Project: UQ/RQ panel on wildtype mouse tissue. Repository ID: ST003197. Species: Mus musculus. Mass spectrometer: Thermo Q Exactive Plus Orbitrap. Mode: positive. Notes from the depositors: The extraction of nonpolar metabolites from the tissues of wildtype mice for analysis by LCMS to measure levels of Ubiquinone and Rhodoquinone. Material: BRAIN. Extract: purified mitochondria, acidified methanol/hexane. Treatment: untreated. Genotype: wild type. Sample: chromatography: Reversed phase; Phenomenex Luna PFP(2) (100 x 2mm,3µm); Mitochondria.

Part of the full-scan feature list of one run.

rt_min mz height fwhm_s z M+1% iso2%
0.15 828.545 2.5e4 2 - - -
0.15 832.598 4.4e4 20 - - -
0.15 703.576 3.0e4 14 - - -
0.16 908.485 3.2e4 12 - - -
0.16 891.604 2.4e4 3 - - -
0.16 855.566 2.9e4 11 - - -
0.16 864.552 2.4e4 3 - - -
0.16 851.484 2.6e4 5 - - -
0.17 600.505 2.4e4 8 - - -
0.17 764.523 5.7e4 1 - - -
0.17 852.532 3.5e4 6 - - -
0.17 894.486 2.4e4 10 - - -
0.17 882.506 4.8e4 1 - - -
0.18 862.501 3.7e4 15 - - -
0.18 775.541 3.9e4 10 - - -
0.18 880.556 7.4e4 1 - - -
0.18 877.530 4.4e4 6 - - -
0.19 935.544 2.3e4 3 - - -
0.19 600.502 2.5e4 1 - - -
0.19 774.552 6.6e4 14 - - -
0.19 914.585 2.4e4 18 - - -
0.20 908.608 2.5e4 2 - - -
0.20 880.582 7.9e4 1 - - -
0.20 881.536 4.4e4 3 - - -
0.21 866.457 4.6e4 11 1 54 -
0.21 730.562 2.8e4 3 - - -
0.22 809.591 3.6e4 3 - - -
0.22 809.601 2.8e4 1 - - -
0.22 864.556 2.2e4 4 - - -
0.23 632.643 2.3e4 2 - - -
0.23 880.587 8.3e4 2 - - -
0.23 708.501 2.8e4 17 - - -
0.23 903.593 3.0e4 3 - - -
0.23 800.640 2.4e4 9 - - -
0.23 828.550 2.9e4 12 - - -
0.24 935.549 2.3e4 5 - - -
0.24 833.727 2.7e4 4 - - -
0.24 764.503 6.4e4 4 - - -
0.25 856.592 3.8e4 16 - - -
0.25 600.510 2.5e4 3 - - -
0.25 852.527 3.5e4 2 - - -
0.25 891.607 2.6e4 6 - - -
0.25 754.546 2.5e4 3 - - -
0.25 908.526 3.1e4 2 - - -
0.26 931.518 3.2e4 2 - - -
0.26 903.564 3.0e4 2 - - -
0.26 848.459 4.1e4 22 - - -
0.26 908.604 3.5e4 12 - - -
0.27 764.503 5.6e4 8 - - -
0.30 877.526 4.6e4 11 - - -
0.30 868.470 2.3e4 12 - - -
0.31 958.517 2.3e4 6 - - -
0.31 908.486 3.4e4 6 - - -
0.32 903.564 3.0e4 4 - - -
0.32 862.499 3.4e4 8 - - -
0.32 881.520 4.5e4 1 - - -
0.32 764.524 5.1e4 2 - - -
0.33 826.559 3.4e4 12 - - -
0.33 855.569 3.5e4 13 - - -
0.34 600.501 2.3e4 3 - - -
0.34 770.566 9.1e4 15 - - -
0.35 882.483 4.0e4 2 - - -
0.35 730.562 2.6e4 11 - - -
0.35 886.538 3.5e4 3 - - -
0.35 738.539 2.5e4 16 - - -
0.36 927.535 2.5e4 1 - - -
0.36 931.519 2.8e4 1 - - -
0.36 891.605 2.4e4 3 - - -
0.36 880.585 7.8e4 10 - - -
0.36 833.727 2.7e4 3 - - -
0.36 780.559 2.7e4 7 - - -
0.37 703.582 2.7e4 2 - - -
0.37 681.423 2.7e4 2 - - -
0.38 832.235 3.6e4 1 - - -
0.38 894.487 2.3e4 7 - - -
0.38 674.596 4.9e4 2 - - -
0.38 645.405 4.1e4 2 - - -
0.38 826.539 3.6e4 1 - - -
0.38 703.940 2.8e4 2 - - -
0.38 652.911 2.6e4 2 - - -
0.38 652.247 6.9e4 2 2 47 -
0.38 674.252 5.6e4 3 - - -
0.38 761.483 4.6e4 1 - - -
0.38 688.935 4.6e4 2 3 71 -
0.38 770.281 4.5e4 2 - - -
0.38 696.273 4.0e4 2 3 90 -
0.38 667.419 3.6e4 2 - - -
0.38 753.272 2.9e4 2 - - -
0.38 788.088 2.9e4 2 - - -
0.38 696.617 2.6e4 2 - - -
0.38 710.946 2.6e4 1 3 91 -
0.38 805.902 2.5e4 1 - - -
0.38 727.059 2.4e4 2 - - -
0.38 637.572 8.9e4 2 - - -
0.38 622.896 8.7e4 2 3 86 -
0.38 674.423 7.4e4 2 - - -
0.38 709.243 6.2e4 2 - - -
0.38 681.763 5.7e4 2 - - -
0.38 903.583 5.6e4 4 - - -
0.38 681.596 5.3e4 2 3 67 -
0.38 753.073 4.5e4 2 - - -
0.38 870.547 4.3e4 2 - - -
0.38 600.716 4.0e4 2 2 97 -
0.38 866.452 3.9e4 6 - - -
0.38 779.292 3.7e4 1 - - -
0.38 666.751 3.7e4 1 - - -
0.38 761.872 3.1e4 2 - - -
0.38 796.893 2.9e4 3 - - -
0.39 630.233 9.6e4 2 - - -
0.39 623.062 9.2e4 2 - - -
0.39 615.559 9.2e4 2 3 73 -
0.39 644.909 8.5e4 2 3 76 -
0.39 608.221 8.0e4 2 3 76 -
0.39 734.841 6.7e4 2 1 35 -
0.39 700.428 6.7e4 2 - - -
0.39 600.883 6.6e4 2 3 58 -
0.39 666.920 6.5e4 2 3 77 -
0.39 884.552 5.1e4 3 - - -
0.39 637.405 5.1e4 2 3 174 -
0.39 877.536 4.1e4 2 - - -
0.39 726.848 4.0e4 2 - - -
0.39 622.729 3.9e4 2 - - -
0.39 703.776 3.9e4 2 - - -
0.39 837.266 3.7e4 2 - - -
0.39 852.532 3.6e4 5 - - -
0.39 914.571 3.2e4 1 - - -
0.39 718.264 3.2e4 2 - - -
0.39 608.718 3.0e4 2 - - -
0.39 744.465 2.6e4 2 - - -
0.39 864.562 2.4e4 1 - - -
0.39 652.413 1.0e5 2 - - -
0.39 699.644 9.0e4 2 - - -
0.39 667.088 7.3e4 2 - - -
0.39 743.867 7.3e4 2 - - -
0.39 659.586 6.9e4 2 3 95 -
0.39 744.068 6.4e4 2 - - -
0.39 615.391 5.3e4 2 3 169 -
0.39 862.517 4.7e4 1 - - -
0.39 859.285 4.6e4 2 - - -
0.39 608.056 4.0e4 2 - - -
0.39 659.414 4.0e4 2 3 175 -
0.39 815.259 3.3e4 2 - - -
0.39 792.956 3.2e4 3 - - -
0.39 674.753 3.1e4 2 - - -
0.39 779.088 2.9e4 2 - - -
0.39 778.883 2.6e4 2 - - -
0.39 688.764 2.3e4 2 3 165 -
0.39 673.230 1.0e5 2 - - -
0.39 709.044 9.9e4 2 - - -
0.39 717.849 9.7e4 2 - - -
0.39 630.398 9.3e4 2 - - -
0.39 682.024 9.1e4 2 1 35 -
0.39 665.018 9.1e4 2 - - -
0.39 735.270 8.8e4 2 - - -
0.39 735.064 8.3e4 2 - - -
0.39 708.442 8.3e4 2 1 50 -
0.39 656.212 8.0e4 2 - - -
0.39 611.788 7.8e4 2 - - -
0.39 638.002 7.3e4 2 - - -
0.39 726.660 6.9e4 2 - - -
0.39 638.605 6.6e4 2 - - -
0.39 611.988 6.5e4 2 - - -
0.39 620.386 5.9e4 2 1 32 -
0.39 674.010 5.8e4 2 - - -
0.39 601.049 5.4e4 2 3 56 -
0.39 752.871 5.3e4 2 - - -
0.39 691.632 5.2e4 2 - - -
0.39 647.612 5.0e4 2 - - -
0.39 718.048 4.9e4 2 - - -
0.39 826.266 4.8e4 2 2 57 -
0.39 620.994 4.7e4 2 - - -
0.39 630.067 4.3e4 2 - - -
0.39 652.080 4.3e4 2 - - -
0.39 870.292 4.2e4 1 2 54 -
0.39 942.483 4.0e4 1 - - -
0.39 804.252 3.9e4 2 - - -
0.39 727.436 3.7e4 1 - - -
0.39 743.672 3.4e4 1 - - -
0.39 638.808 3.3e4 2 - - -
0.39 892.297 3.1e4 1 2 62 -
0.39 617.385 2.7e4 1 - - -
0.39 655.623 9.5e4 2 - - -
0.39 881.545 7.1e4 4 - - -
0.39 726.058 7.0e4 2 - - -
0.39 637.904 6.6e4 2 1 21 -
0.39 602.981 6.4e4 2 - - -
0.39 682.827 6.2e4 2 - - -
0.39 629.795 5.6e4 2 - - -
0.39 764.524 5.1e4 2 - - -
0.39 644.742 5.0e4 2 - - -
0.39 832.244 4.3e4 5 - - -
0.39 623.396 4.2e4 2 - - -
0.39 848.281 3.8e4 2 - - -
0.39 665.412 3.4e4 2 - - -
0.39 826.014 3.3e4 1 - - -
0.39 660.085 3.1e4 3 - - -
0.39 737.961 2.8e4 2 - - -
0.39 804.003 2.7e4 2 1 59 -
0.39 781.989 2.6e4 2 - - -
0.40 691.432 1.1e5 2 - - -
0.40 629.397 1.0e5 2 - - -
0.40 620.594 8.9e4 2 - - -
0.40 646.810 8.9e4 2 1 29 -
0.40 647.410 7.7e4 2 - - -
0.40 752.673 5.7e4 2 - - -
0.40 749.221 4.6e4 1 - - -
0.40 656.408 4.3e4 2 - - -
0.40 744.267 4.2e4 2 - - -
0.40 782.245 3.7e4 2 - - -
0.40 705.194 3.3e4 2 2 51 -
0.40 748.967 3.1e4 1 - - -
0.40 727.214 2.9e4 1 - - -
0.40 624.501 2.8e4 2 - - -
0.40 859.763 2.6e4 2 - - -
0.40 715.948 2.6e4 2 2 72 -
0.40 612.392 2.4e4 2 - - -
0.40 673.824 9.9e4 2 - - -
0.40 629.199 7.2e4 2 - - -
0.40 717.256 6.4e4 2 - - -
0.40 826.525 5.4e4 2 - - -
0.40 665.219 5.4e4 2 - - -
0.40 831.505 4.8e4 16 - - -
0.40 603.185 4.8e4 2 - - -
0.40 656.413 4.0e4 2 - - -
0.40 771.232 3.9e4 2 2 52 -
0.40 914.597 3.7e4 2 1 51 -
0.40 603.385 3.3e4 2 - - -
0.40 738.213 3.2e4 2 - - -
0.40 770.985 3.2e4 1 2 129 -
0.40 704.941 3.0e4 2 - - -
0.40 694.187 2.8e4 2 - - -
0.40 621.194 2.7e4 2 - - -
0.40 815.006 2.4e4 2 - - -
0.40 620.795 8.0e4 2 - - -
0.40 672.174 2.7e4 1 2 41 -
0.40 611.593 4.3e4 2 - - -
0.40 793.679 2.7e4 1 - - -
0.40 958.523 2.6e4 2 - - -
0.40 693.933 2.5e4 2 - - -
0.40 716.197 2.5e4 2 2 109 -
0.41 612.184 5.9e4 3 - - -
0.41 775.543 3.1e4 2 - - -
0.41 600.498 2.4e4 5 - - -
0.41 630.900 2.3e4 2 - - -
0.41 761.214 3.9e4 8 - - -
0.41 822.640 2.7e4 1 - - -
0.42 861.531 3.7e4 4 - - -
0.42 602.784 3.5e4 2 - - -
0.42 703.574 2.4e4 2 - - -
0.42 892.463 6.5e4 4 - - -
0.42 826.544 3.4e4 1 - - -
0.42 852.521 3.3e4 3 - - -
0.42 862.497 3.1e4 2 - - -
0.42 849.477 2.8e4 7 - - -
0.43 716.938 2.4e4 4 - - -
0.43 886.557 3.9e4 5 - - -
0.43 655.610 3.5e4 4 - - -
0.44 716.429 3.3e4 2 - - -
0.44 703.774 2.8e4 1 - - -
0.44 826.537 4.2e4 1 - - -
0.44 628.376 3.5e4 1 - - -
0.44 792.164 2.9e4 1 - - -
0.44 849.464 2.8e4 2 - - -
0.44 876.529 8.0e4 7 - - -
0.44 650.396 5.0e4 5 - - -
0.44 893.471 4.0e4 4 - - -
0.44 848.489 4.5e4 6 - - -
0.44 637.400 2.5e4 4 - - -
0.45 606.870 3.2e4 3 2 59 -
0.45 608.554 2.8e4 1 - - -
0.45 738.453 2.6e4 4 - - -
0.45 880.591 1.0e5 8 - - -
0.45 830.513 7.7e4 4 - - -
0.45 884.539 5.7e4 2 - - -
0.45 903.570 4.6e4 4 - - -
0.45 908.531 3.0e4 3 - - -
0.45 829.550 2.6e4 3 - - -
0.45 708.437 4.3e4 1 - - -
0.45 672.411 4.2e4 4 - - -
0.45 606.553 2.9e4 6 - - -
0.45 727.208 2.8e4 1 - - -
0.45 694.924 2.5e4 5 - - -
0.46 749.519 6.3e4 4 - - -
0.46 615.389 3.8e4 1 - - -
0.46 942.469 3.0e4 1 - - -
0.46 891.594 3.0e4 5 - - -
0.46 831.517 4.4e4 4 - - -
0.46 775.553 3.7e4 2 - - -
0.46 771.576 3.5e4 2 - - -
0.46 650.896 3.3e4 4 - - -
0.46 624.509 2.9e4 4 - - -
0.46 606.369 5.0e4 4 - - -
0.46 864.636 3.4e4 2 - - -
0.46 672.911 3.0e4 4 - - -
0.46 764.521 6.9e4 5 - - -
0.46 647.609 3.0e4 1 - - -
0.46 630.227 2.6e4 2 - - -
0.46 925.528 2.7e4 2 - - -
0.47 682.024 3.7e4 2 - - -
0.47 628.375 3.7e4 2 2 81 -
0.47 841.549 6.0e4 3 - - -
0.47 881.565 5.3e4 2 - - -
0.47 637.571 4.6e4 1 - - -
0.47 630.233 3.4e4 2 - - -
0.47 977.778 2.8e4 2 - - -
0.47 629.392 2.8e4 2 - - -
0.47 882.474 2.6e4 1 - - -
0.47 792.313 7.7e4 5 - - -
0.47 771.589 5.5e4 1 - - -
0.47 643.404 3.1e4 2 - - -
0.47 718.272 2.6e4 1 - - -
0.47 922.724 4.4e4 3 1 62 -
0.47 694.422 4.0e4 1 - - -
0.47 885.748 3.7e4 2 - - -
0.47 792.951 3.5e4 2 - - -
0.47 725.529 3.3e4 3 - - -
0.47 842.581 3.3e4 3 - - -
0.47 728.554 3.0e4 5 - - -
0.47 699.639 2.9e4 2 - - -
0.47 805.552 2.9e4 1 - - -
0.47 661.411 2.9e4 2 - - -
0.47 913.748 2.8e4 3 - - -
0.47 914.576 2.7e4 4 - - -
0.47 716.538 2.6e4 4 - - -
0.47 616.463 2.5e4 2 - - -
0.47 642.515 2.4e4 2 - - -
0.48 872.713 7.3e4 2 1 62 -
0.48 824.627 6.6e4 3 - - -
0.48 804.557 5.9e4 5 1 58 -
0.48 859.721 4.8e4 1 - - -
0.48 780.564 4.7e4 4 1 69 -
0.48 799.676 4.4e4 4 - - -
0.48 730.572 4.1e4 5 - - -
0.48 765.528 3.7e4 3 - - -
0.48 702.536 3.6e4 3 - - -
0.48 626.521 3.3e4 9 - - -
0.48 674.021 3.0e4 1 - - -
0.48 931.587 2.5e4 2 - - -
0.48 924.741 8.1e4 2 1 58 -
0.48 950.756 7.3e4 2 1 58 101
0.48 772.622 6.4e4 1 - - -
0.48 864.660 6.3e4 1 - - -
0.48 886.732 6.2e4 2 1 56 -
0.48 833.728 5.1e4 3 - - -
0.48 620.445 5.0e4 2 - - -
0.48 829.713 4.4e4 2 1 64 54
0.48 738.551 4.1e4 4 - - -
0.48 722.614 4.0e4 1 - - -
0.48 678.478 3.9e4 4 1 31 -
0.48 700.542 3.7e4 2 - - -
0.48 672.523 3.0e4 2 - - -
0.48 743.549 2.7e4 5 - - -
0.48 866.645 2.7e4 3 - - -
0.48 617.384 2.3e4 2 2 48 -
0.48 774.596 1.1e5 1 - - -
0.48 652.413 9.8e4 3 1 27 -
0.48 856.587 8.7e4 4 1 48 -
0.48 858.734 8.6e4 2 - - -
0.48 862.650 7.1e4 3 - - -
0.48 884.746 6.8e4 1 - - -
0.48 976.769 6.5e4 2 - - -
0.48 912.744 5.0e4 3 - - -
0.48 692.525 5.0e4 5 1 45 -
0.48 703.581 4.5e4 2 - - -
0.48 708.491 4.1e4 3 1 63 -
0.48 734.847 4.0e4 4 - - -
0.48 792.162 3.8e4 3 - - -
0.48 644.494 3.7e4 2 - - -
0.48 634.451 3.7e4 4 1 55 -
0.48 692.406 3.3e4 1 - - -
0.48 773.611 3.2e4 3 - - -
0.48 700.531 3.2e4 4 - - -
0.48 825.620 3.2e4 2 - - -
0.48 716.437 3.1e4 2 - - -
0.48 688.520 3.1e4 4 - - -
0.48 827.699 2.9e4 5 - - -
0.48 722.497 2.7e4 4 - - -
0.48 914.760 2.7e4 2 - - -
0.48 687.430 2.4e4 1 - - -
0.48 884.541 6.4e4 4 - - -
0.48 696.435 6.3e4 2 1 42 -
0.48 641.369 3.1e4 1 - - -
0.48 665.428 2.7e4 4 - - -
0.48 948.738 2.5e4 2 - - -
0.49 955.679 6.5e4 1 1 66 -
0.49 800.633 4.6e4 2 - - -
0.49 981.696 4.5e4 1 - - -
0.49 848.625 3.0e4 1 1 64 -
0.49 749.506 7.4e4 1 - - -
0.49 989.664 4.4e4 1 1 70 -
0.49 604.350 4.3e4 1 - - -
0.49 619.341 4.3e4 1 - - -
0.49 828.549 4.0e4 6 - - -
0.49 648.380 3.2e4 1 - - -
0.49 892.466 5.9e4 2 - - -
0.49 886.545 4.2e4 7 - - -
0.49 826.555 4.1e4 3 - - -
0.49 847.477 3.4e4 1 - - -
0.49 600.499 2.4e4 4 - - -
0.49 868.482 2.3e4 1 - - -
